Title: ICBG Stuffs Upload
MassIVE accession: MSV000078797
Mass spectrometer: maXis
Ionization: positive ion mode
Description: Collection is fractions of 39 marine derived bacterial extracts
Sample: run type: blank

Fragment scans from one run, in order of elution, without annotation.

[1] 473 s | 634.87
79.21 27
96.58 28
132.99 25
140.96 22
158.97 100
226.95 60
227.97 25
333.15 19
342.31 22
346.26 21
445.25 20
464.75 21
477.54 20
529.02 24
541.34 24
551.23 23
602.86 23
635.13 23

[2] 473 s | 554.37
95.11 24
155.07 22
177.09 20
189.19 20
273.11 18
280.90 22
308.91 24
331.14 21
425.14 27
469.31 18
487.33 20
520.81 22
551.38 22
551.62 57
552.13 22
552.35 22
552.63 18
554.37 100

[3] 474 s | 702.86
158.96 66
159.97 25
219.18 28
226.95 100
261.16 26
362.92 27
372.18 25
374.27 26
389.30 28
397.20 26
405.20 26
454.27 33
465.84 30
588.35 30
597.72 33
612.03 33
630.38 30
640.75 33

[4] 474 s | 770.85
62.27 14
158.96 34
159.97 17
187.10 20
191.14 16
193.13 16
209.09 13
226.95 100
226.99 13
227.96 23
271.10 13
327.57 14
329.18 14
362.92 18
378.34 14
430.90 16
431.24 18
766.50 17

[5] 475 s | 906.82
128.08 13
142.79 13
158.98 14
226.32 19
226.95 100
305.20 13
331.24 13
362.94 19
363.93 17
397.23 13
430.90 19
445.35 13
509.26 13
531.27 18
557.75 16
606.84 14
642.37 16
646.35 13

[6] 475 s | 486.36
128.95 58
215.09 48
234.97 55
315.19 55
349.20 62
361.15 61
362.86 92
375.25 66
376.23 46
377.21 63
401.18 54
401.34 54
419.15 52
419.27 49
443.37 72
483.33 48
486.23 46
486.35 100

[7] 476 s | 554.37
209.98 31
216.72 36
217.09 32
229.10 37
270.92 31
298.36 45
357.23 41
371.25 51
416.79 44
486.37 39
499.30 36
503.33 34
509.36 40
524.97 43
551.33 36
551.63 36
552.63 41
554.37 100

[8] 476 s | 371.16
47.27 10
52.85 26
100.97 14
217.06 26
224.11 36
234.03 20
276.00 18
327.23 19
368.24 60
368.44 37
368.48 51
369.42 100
371.16 23

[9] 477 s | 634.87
105.20 46
121.06 41
124.66 43
139.16 44
158.97 100
170.54 49
226.95 89
336.90 42
347.27 46
362.93 40
363.94 46
391.31 41
574.20 43
579.49 51
599.39 52
633.24 39
634.59 41
635.15 39

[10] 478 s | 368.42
70.64 27
96.09 22
121.04 25
139.11 24
179.07 5
193.08 25
193.16 16
230.02 19
252.87 20
257.33 3
293.10 14
301.21 12
324.32 17
324.34 32
327.01 25
364.74 16
368.28 16
368.42 100

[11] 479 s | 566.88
78.59 27
158.96 100
159.97 53
162.94 31
175.96 27
223.09 31
226.96 57
230.95 37
235.17 36
265.14 32
274.13 27
303.22 25
371.19 25
392.86 28
434.95 25
463.56 28
480.30 25
507.88 29

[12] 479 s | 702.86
158.96 50
194.16 13
226.95 100
228.95 13
244.95 15
289.18 14
301.20 13
361.13 15
371.17 13
393.21 12
430.90 13
498.77 14
507.12 12
536.28 15
585.17 16
659.31 21
660.29 18
671.95 13

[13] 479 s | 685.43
158.97 23
226.95 24
249.12 23
253.02 26
264.19 27
264.94 24
276.94 31
429.30 25
491.35 23
585.86 25
649.92 27
650.43 23
657.01 29
663.41 31
663.78 24
683.43 35
685.43 100
685.66 35

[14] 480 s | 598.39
213.10 38
226.96 31
246.90 31
259.10 35
262.10 37
294.94 30
296.27 28
299.11 28
303.16 29
323.27 37
349.26 28
357.16 37
372.17 28
443.27 28
540.41 37
562.79 38
595.04 28
598.39 100

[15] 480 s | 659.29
119.05 12
125.02 13
134.99 10
211.00 12
242.11 9
252.89 13
299.14 10
307.09 11
383.13 14
383.16 10
439.25 11
505.32 11
518.81 11
580.04 11
599.45 11
616.05 10
655.60 11
659.28 100

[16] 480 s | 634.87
48.49 25
73.14 25
145.06 26
158.96 68
162.01 26
163.02 35
166.13 31
226.95 77
244.96 28
258.84 25
283.17 25
301.68 27
337.02 100
393.09 47
469.11 30
525.18 71
581.24 83
633.14 30

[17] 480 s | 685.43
179.07 22
184.09 27
205.54 26
310.12 24
311.32 22
339.23 33
395.16 25
493.30 25
515.99 26
522.31 27
525.57 31
549.48 26
663.77 26
673.60 26
683.12 27
683.46 26
683.58 27
685.43 100

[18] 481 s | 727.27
158.97 19
226.95 19
323.88 12
395.64 10
401.34 12
415.34 10
642.56 10
659.17 13
659.28 100
659.37 13
660.30 42
661.40 10
685.43 15
686.43 14
686.46 19
687.45 10
725.53 11
725.66 11

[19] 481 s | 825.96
50.48 90
189.34 75
234.04 71
355.08 60
440.94 67
467.93 69
470.88 69
518.66 65
542.82 69
553.49 68
581.95 100
660.28 89
684.66 71
805.53 62
824.22 60
825.58 68
825.65 69
825.96 93

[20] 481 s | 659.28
58.10 9
158.96 8
207.18 8
222.91 8
253.17 9
317.21 8
331.31 9
347.20 16
367.88 10
383.14 12
393.09 16
528.20 9
551.31 15
613.45 9
656.39 10
657.61 10
659.29 100
659.50 8

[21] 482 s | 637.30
158.97 36
160.09 21
226.95 81
337.02 100
337.06 25
338.02 28
393.08 64
394.10 30
413.07 26
470.12 29
525.19 56
526.17 23
581.24 75
582.23 42
582.26 45
583.26 22
635.13 34
635.19 23

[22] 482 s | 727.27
217.46 20
320.86 22
362.24 17
385.17 20
385.27 19
402.25 21
446.87 17
518.66 22
616.08 18
659.29 100
660.29 34
685.43 40
689.38 29
689.93 18
703.44 18
711.55 17
725.50 24
725.66 21

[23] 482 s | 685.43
158.96 31
190.06 37
259.12 34
271.03 30
271.15 33
343.23 34
345.22 30
357.76 31
371.24 37
460.86 32
503.35 30
519.30 38
546.83 35
631.93 40
639.38 31
683.47 59
685.43 100
685.64 50

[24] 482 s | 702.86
158.97 31
213.11 17
226.95 81
228.96 16
231.15 17
249.12 18
329.12 18
342.09 17
362.92 34
438.79 18
443.31 19
659.29 100
660.29 30
661.28 34
662.26 17
671.47 17
678.32 18
699.47 20

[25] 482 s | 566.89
106.21 34
117.09 25
152.50 35
158.97 90
184.88 29
199.60 28
202.93 35
226.95 100
270.92 26
283.27 25
294.25 29
311.29 25
366.90 29
371.18 29
409.71 32
482.34 29
497.31 30
564.37 35

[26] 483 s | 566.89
47.23 16
61.92 21
66.74 19
74.75 20
111.87 23
140.96 21
141.62 19
158.97 100
158.99 15
169.04 21
226.95 59
230.93 18
389.16 22
478.32 24
485.28 16
547.09 21
563.85 25
565.35 21

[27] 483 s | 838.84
88.40 28
98.42 25
158.96 74
176.29 27
191.09 21
202.46 23
208.94 27
226.95 100
227.96 28
253.13 27
285.96 21
287.20 26
362.93 65
477.31 25
701.41 22
702.42 29
838.58 25
838.78 22

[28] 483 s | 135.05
106.07 40
107.07 40
120.07 32
120.09 22
121.09 100

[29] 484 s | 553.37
93.07 54
128.91 40
138.11 43
144.08 45
202.81 44
269.14 43
272.14 41
381.29 50
399.19 43
431.35 48
466.22 43
499.44 41
502.11 42
550.63 54
550.64 100
551.63 87
553.37 51
553.45 41

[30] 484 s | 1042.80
158.96 27
158.98 34
226.95 100
277.18 30
362.93 31
377.31 25
430.92 50
495.30 27
498.88 28
503.29 25
574.77 27
610.86 27
630.75 24
685.44 25
795.72 31
797.58 25
974.85 26
1042.81 27
